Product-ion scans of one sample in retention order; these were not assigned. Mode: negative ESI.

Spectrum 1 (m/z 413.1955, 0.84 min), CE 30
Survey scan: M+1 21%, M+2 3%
strong (>30%): 329.2335
medium (5-30%): 229.1446 211.1340 171.1025
weak (<5%): 139.1124

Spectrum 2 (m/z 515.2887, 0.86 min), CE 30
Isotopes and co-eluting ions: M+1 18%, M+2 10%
strong (>30%): 515.2878
weak (<5%): 154.0620 305.0425 505.1749 332.2533 164.0713 135.0299 436.2381 293.0775 126.9877 156.9130 80.0905 134.8917 159.0917

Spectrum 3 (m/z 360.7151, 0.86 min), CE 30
strong (>30%): 152.0431 360.7145 126.9047 151.0398 358.7831 298.0388 92.8579 336.0106 203.7598 156.8074 78.8790

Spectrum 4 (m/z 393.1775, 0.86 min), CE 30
strong (>30%): 78.9589
medium (5-30%): 96.9695 375.0876
weak (<5%): 361.0725 185.1184 333.0780 89.0241

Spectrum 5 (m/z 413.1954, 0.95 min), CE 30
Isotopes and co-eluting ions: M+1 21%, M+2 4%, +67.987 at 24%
strong (>30%): 329.2335
medium (5-30%): 171.1023
weak (<5%): 229.1442 211.1339 311.2225 201.1130 293.2121

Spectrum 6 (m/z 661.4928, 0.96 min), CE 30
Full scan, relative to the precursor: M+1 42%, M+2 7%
strong (>30%): 329.2338 331.2496 148.8304
medium (5-30%): 148.8394 148.8224 148.8475 330.2370 148.8148 148.8554 148.8069 579.9004 158.2065 400.9400 499.8560 224.9719 200.2296 252.7905 274.0134

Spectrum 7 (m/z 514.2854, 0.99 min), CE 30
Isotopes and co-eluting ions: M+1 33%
strong (>30%): 514.2843
medium (5-30%): 100.9337 158.9751 331.2487
weak (<5%): 154.0623 183.2249 114.9912 83.9682 139.0965

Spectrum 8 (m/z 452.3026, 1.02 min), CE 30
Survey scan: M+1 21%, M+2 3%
strong (>30%): 406.2669 329.2343 154.0623 137.9921 183.8009

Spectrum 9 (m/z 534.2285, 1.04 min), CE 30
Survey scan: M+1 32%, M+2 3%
strong (>30%): 100.9335 158.9754

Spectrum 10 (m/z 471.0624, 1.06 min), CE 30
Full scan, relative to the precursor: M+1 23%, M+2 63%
strong (>30%): 173.4912 407.1866
medium (5-30%): 198.7502 133.0900 82.2514 83.8727 85.4287 78.8006

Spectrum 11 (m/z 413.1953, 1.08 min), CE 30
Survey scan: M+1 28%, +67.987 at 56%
strong (>30%): 329.2332
medium (5-30%): 144.0895 314.9081 172.9357 135.0295 77.9284 142.8777

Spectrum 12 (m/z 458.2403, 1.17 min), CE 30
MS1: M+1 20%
strong (>30%): 148.8380 148.8281 148.8467 148.8195 148.8101 244.0315
medium (5-30%): 100.9333 154.0621 148.8563 369.1775 201.9569 429.9316 110.9036 417.9876 339.7505 116.0240

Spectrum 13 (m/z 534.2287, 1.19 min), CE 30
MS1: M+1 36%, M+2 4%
strong (>30%): 100.9336 158.9756
medium (5-30%): 249.1866 301.0514 136.0298 165.8302

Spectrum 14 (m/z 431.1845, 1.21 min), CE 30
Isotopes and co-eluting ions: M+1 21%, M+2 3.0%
strong (>30%): 355.1681 395.2442 311.2227 385.1793
medium (5-30%): 96.9693 277.1818 91.9585 150.9872 116.0005 211.7771

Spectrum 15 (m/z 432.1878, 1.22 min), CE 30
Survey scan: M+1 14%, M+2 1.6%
strong (>30%): 356.1719 312.2275 396.2453 154.0618 317.7652 405.9742 112.9857 201.9029 149.1362 76.0208 81.8953 94.9547

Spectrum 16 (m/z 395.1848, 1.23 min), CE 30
strong (>30%): 277.1811 311.2229 135.0662
medium (5-30%): 177.0769 293.2125 147.0661 171.1026 174.9559 327.2292 259.1707 205.1603 127.0512 139.1125 265.2287 146.9383
weak (<5%): 259.1931 134.1599 117.8513 233.1902 145.0615 308.6877

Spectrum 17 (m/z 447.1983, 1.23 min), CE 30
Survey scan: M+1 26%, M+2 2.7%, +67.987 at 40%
strong (>30%): 311.2229 112.9856 148.8285 174.9562
medium (5-30%): 148.8386 148.8472 148.8198 139.1124 171.1025 293.2121 333.2060 148.8573 379.2098 342.1210 148.8103 294.3448 148.8655 148.8741

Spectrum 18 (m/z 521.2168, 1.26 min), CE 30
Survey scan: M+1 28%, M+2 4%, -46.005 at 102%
strong (>30%): 135.0298
medium (5-30%): 112.9855 423.2870 398.3162 501.2949 75.0086 152.9964 412.0913 457.7028
weak (<5%): 117.1391 76.0510 371.4293 137.0862

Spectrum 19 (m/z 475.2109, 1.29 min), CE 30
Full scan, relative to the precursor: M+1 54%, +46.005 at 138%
strong (>30%): 89.0244 148.8283 148.8386 407.2820
medium (5-30%): 148.8189 148.8476 148.8098 148.8575 152.9959 171.0068 438.0159 429.2809 191.9228 88.0255

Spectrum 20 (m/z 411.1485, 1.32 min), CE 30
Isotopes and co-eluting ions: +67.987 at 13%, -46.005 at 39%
strong (>30%): 322.0514 116.9280 100.9334 96.9694 99.9255 411.1484 393.1368 240.9791 146.9382 265.0526 361.0024 174.9562 254.7152 273.1971

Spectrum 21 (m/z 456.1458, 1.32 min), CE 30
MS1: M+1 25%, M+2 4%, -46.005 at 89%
strong (>30%): 100.9335 99.9257
medium (5-30%): 411.1488 144.9232 322.0519 116.9284 201.2074 392.8923 193.1252 123.0057 79.9032 254.0160 82.8896 196.7681

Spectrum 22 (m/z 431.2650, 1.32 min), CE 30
strong (>30%): 148.8331 355.1678 385.1785 148.8452 148.8268 311.2227 148.8392 148.8212
medium (5-30%): 148.8510 96.9693 148.8154 141.1556 305.3039 395.2432 233.7778 83.8842

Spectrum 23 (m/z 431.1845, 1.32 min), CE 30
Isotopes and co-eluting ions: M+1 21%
strong (>30%): 355.1678 385.1789 96.9694 311.2224 414.8617
medium (5-30%): 306.1672 135.8811 349.7479 114.1191

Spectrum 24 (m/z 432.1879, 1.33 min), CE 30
strong (>30%): 142.9868 313.2385 327.0615 80.9014 127.0394 90.8593 77.0336 93.1157

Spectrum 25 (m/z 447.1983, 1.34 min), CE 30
strong (>30%): 311.2227 112.9855
medium (5-30%): 174.9559 233.1154 379.2091 333.2049 378.9023 293.2124 310.9209 271.8971 77.9505 299.7396 99.8925 83.9460

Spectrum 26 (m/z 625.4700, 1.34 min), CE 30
strong (>30%): 313.2386
medium (5-30%): 311.2230
weak (<5%): 295.2282

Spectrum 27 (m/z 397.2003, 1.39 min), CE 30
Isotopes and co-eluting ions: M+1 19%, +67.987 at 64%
strong (>30%): 313.2386
medium (5-30%): 201.1133 183.1387 277.2172 295.2269
weak (<5%): 129.0920 313.2176 171.1023 83.0246 152.0790 119.9685 86.8655

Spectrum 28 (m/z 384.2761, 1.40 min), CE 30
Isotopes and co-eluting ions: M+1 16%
strong (>30%): 148.8333 148.8231 148.8433 148.8136 148.8529
medium (5-30%): 148.8617 124.9211 146.8163 339.9126 308.6877 265.9794 202.2559 141.8300

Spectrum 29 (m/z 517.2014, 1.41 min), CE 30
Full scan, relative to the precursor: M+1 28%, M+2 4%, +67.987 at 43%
strong (>30%): 313.2387 112.9856 335.2206
medium (5-30%): 223.0949 297.1528 126.9048 381.2276 317.2104 278.2211 301.0891 498.6644 380.9048 124.0826 123.0412 101.9889 180.0291 97.0444 129.0913 149.1150

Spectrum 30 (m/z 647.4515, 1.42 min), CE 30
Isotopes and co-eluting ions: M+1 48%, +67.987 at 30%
strong (>30%): 313.2387 397.1902 335.2189 311.2229 223.0957
medium (5-30%): 317.2107 174.9566 257.0395 409.9261 241.0965 233.1169 307.1474 426.5008 348.4044 87.9042 94.8693 120.1352

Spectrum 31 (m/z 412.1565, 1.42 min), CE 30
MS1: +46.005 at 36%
strong (>30%): 99.9257
medium (5-30%): 100.9332 408.9903 152.9106 284.3349 401.9736 402.8268 87.9739 96.9695

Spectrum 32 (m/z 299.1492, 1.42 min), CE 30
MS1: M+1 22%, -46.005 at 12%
strong (>30%): 299.1462
medium (5-30%): 185.0077 140.9092
weak (<5%): 292.3384 184.2028 150.8342

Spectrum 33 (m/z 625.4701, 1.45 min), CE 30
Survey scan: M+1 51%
strong (>30%): 313.2386
medium (5-30%): 311.2231
weak (<5%): 311.1700 171.1023 201.1134 261.0388 293.2135 621.9042 496.0855 143.1288 249.2587 496.1288 129.0920 487.6659 597.4044 245.2149

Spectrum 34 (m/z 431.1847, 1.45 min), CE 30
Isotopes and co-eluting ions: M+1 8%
strong (>30%): 125.8916 96.9696 227.1510 144.1457 362.8531 331.1160 293.3445 158.9779 283.7608 141.9008

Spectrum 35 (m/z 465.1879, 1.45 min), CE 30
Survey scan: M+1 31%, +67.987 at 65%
strong (>30%): 313.2385 223.0956
medium (5-30%): 335.2206 112.9857 201.1136 299.1992 387.8368 197.1895 124.0536 154.1987 184.8887 278.7265 182.8101

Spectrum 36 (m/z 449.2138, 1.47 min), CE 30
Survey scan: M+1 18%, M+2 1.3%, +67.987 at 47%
strong (>30%): 313.2386 223.0953 335.2208 112.9856
medium (5-30%): 317.2100 252.2050 297.1537 201.1133 299.2001
weak (<5%): 381.2270 209.2507 410.1464 407.4974 82.0882

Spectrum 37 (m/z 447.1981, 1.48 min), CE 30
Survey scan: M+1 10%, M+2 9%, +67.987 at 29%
strong (>30%): 311.2227 174.9562 112.9852
medium (5-30%): 311.1688 102.0696 200.7779 244.9926 146.9611 320.1212 136.8838 121.8527 161.1503

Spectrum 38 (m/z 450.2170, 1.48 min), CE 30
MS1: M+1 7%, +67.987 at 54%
strong (>30%): 314.2422 313.2379 112.9855
medium (5-30%): 336.2241 189.9295 202.1280 285.3410 223.8792 76.9901 85.9618 313.1873 87.9237 175.9415 111.8571 152.8175

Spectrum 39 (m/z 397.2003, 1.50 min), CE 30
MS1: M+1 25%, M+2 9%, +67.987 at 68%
strong (>30%): 313.2388 201.1133
medium (5-30%): 295.2287 146.9236 224.1789 255.0604
weak (<5%): 277.2182 288.7338 329.3789 206.9348 200.7725 112.0283 91.1289

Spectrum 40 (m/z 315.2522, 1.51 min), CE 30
strong (>30%): 315.2527 203.1185 202.1166
medium (5-30%): 201.1132 279.2226 297.2346 184.1422 172.1058 313.2382 183.1386 165.0916 185.1455 127.1127 201.1036 125.0967 171.1025 173.1083
weak (<5%): 130.0953 92.9517 113.0284 124.9555

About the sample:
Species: Helicoverpa armigera
Mass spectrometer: Thermo Fusion Tribrid Orbitrap
Method: negative mode
Treatment: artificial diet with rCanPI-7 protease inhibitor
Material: whole larvae
Time: mid response (12-24 h)
Medium: artificial diet
Sample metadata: sample source: Mid
Dataset: Metabolic and Lipidomic Trade-offs in Helicoverpa armigera: Dynamics Under Plant Protease Inhibitor-Induced Stress
Repository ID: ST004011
